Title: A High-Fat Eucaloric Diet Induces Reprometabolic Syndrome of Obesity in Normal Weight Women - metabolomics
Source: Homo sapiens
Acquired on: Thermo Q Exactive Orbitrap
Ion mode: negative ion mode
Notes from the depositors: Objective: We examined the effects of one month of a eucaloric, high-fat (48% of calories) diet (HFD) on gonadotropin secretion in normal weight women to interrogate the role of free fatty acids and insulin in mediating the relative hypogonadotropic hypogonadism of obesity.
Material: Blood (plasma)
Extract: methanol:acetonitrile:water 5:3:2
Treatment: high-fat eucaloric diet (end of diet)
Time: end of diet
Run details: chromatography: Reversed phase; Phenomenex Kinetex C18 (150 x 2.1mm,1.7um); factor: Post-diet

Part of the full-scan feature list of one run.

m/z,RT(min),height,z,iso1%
262.904,1.66,3.8e4,-,-
374.852,1.66,3.1e4,-,-
350.834,1.66,2.8e4,-,-
290.860,1.66,2.7e4,-,-
306.865,1.66,2.6e4,-,-
252.896,1.66,2.6e4,-,-
442.840,1.66,2.3e4,-,-
416.863,1.66,2.1e4,-,-
300.860,1.66,2.0e4,-,-
346.865,1.66,2.0e4,-,-
219.963,1.66,1.9e4,-,-
325.054,1.66,1.6e4,-,-
247.108,1.66,1.5e4,-,-
290.891,1.67,5.1e4,-,-
118.929,1.67,4.3e4,-,-
284.886,1.67,4.3e4,-,-
306.834,1.67,3.0e4,-,-
264.914,1.67,2.1e4,-,-
142.025,1.67,1.9e4,-,-
234.924,1.67,2.6e5,-,-
100.963,1.67,2.1e5,-,-
256.920,1.67,1.1e5,-,-
206.929,1.67,9.5e4,-,-
232.925,1.67,5.9e4,-,-
216.898,1.67,5.2e4,-,-
246.929,1.67,4.5e4,-,-
274.917,1.67,4.4e4,-,-
257.066,1.67,4.2e4,-,-
268.912,1.67,3.4e4,-,-
340.880,1.67,3.0e4,-,-
192.957,1.67,2.8e4,-,-
358.878,1.67,2.8e4,-,-
160.948,1.67,2.6e4,-,-
294.875,1.67,2.5e4,-,-
179.941,1.67,2.3e4,-,-
342.904,1.67,2.1e4,-,-
362.863,1.67,1.9e4,-,-
238.846,1.67,1.9e4,-,-
236.923,1.67,1.7e4,-,-
144.040,1.67,1.5e4,-,-
258.917,1.67,1.5e4,-,-
142.989,1.67,1.5e4,-,-
346.889,1.67,1.3e4,-,-
200.923,1.68,1.1e5,-,-
222.872,1.68,8.0e4,-,-
222.903,1.68,4.6e4,-,-
248.940,1.68,3.0e4,-,-
278.902,1.68,2.8e4,-,-
324.907,1.68,2.7e4,-,-
288.875,1.68,1.9e4,-,-
270.935,1.68,1.8e4,-,-
76.987,1.69,1.5e5,-,-
88.987,1.69,7.3e4,-,-
90.018,1.69,7.2e4,-,-
166.936,1.69,4.4e4,-,-
154.883,1.69,3.6e4,-,-
104.953,1.69,3.2e4,-,-
180.939,1.69,2.5e4,-,-
123.979,1.69,2.3e4,-,-
106.013,1.69,2.1e4,-,-
73.015,1.69,2.0e4,-,-
262.865,1.69,1.4e4,-,-
145.097,1.70,3.1e5,1,7
183.138,1.70,1.0e5,-,-
210.913,1.70,6.3e4,-,-
150.946,1.70,6.0e4,-,-
110.974,1.70,2.9e4,-,-
316.886,1.70,2.8e4,-,-
220.887,1.70,2.7e4,-,-
272.901,1.70,2.6e4,-,-
132.029,1.70,2.5e4,-,-
287.150,1.70,2.0e4,-,-
216.919,1.70,2.0e4,-,-
309.080,1.70,1.8e4,-,-
260.849,1.70,1.6e4,-,-
92.964,1.70,1.6e4,-,-
185.090,1.70,1.5e4,-,-
240.917,1.70,1.3e4,-,-
100.998,1.70,1.1e5,-,-
188.951,1.70,6.5e4,-,-
172.928,1.70,3.6e4,-,-
168.972,1.70,2.0e4,-,-
308.933,1.70,1.8e4,-,-
274.886,1.70,1.6e4,-,-
252.903,1.70,1.5e4,-,-
261.135,1.71,1.2e5,-,-
239.092,1.71,8.6e4,-,-
251.129,1.71,4.5e4,-,-
204.913,1.71,4.1e4,-,-
244.906,1.71,2.0e4,-,-
188.071,1.72,3.1e5,-,-
159.102,1.72,2.7e5,-,-
159.113,1.72,4.1e4,-,-
103.002,1.72,3.9e4,-,-
114.030,1.72,2.4e4,-,-
114.038,1.72,2.2e4,-,-
156.998,1.72,2.1e4,-,-
258.943,1.72,2.1e4,-,-
104.017,1.72,1.9e4,-,-
144.029,1.72,1.7e4,-,-
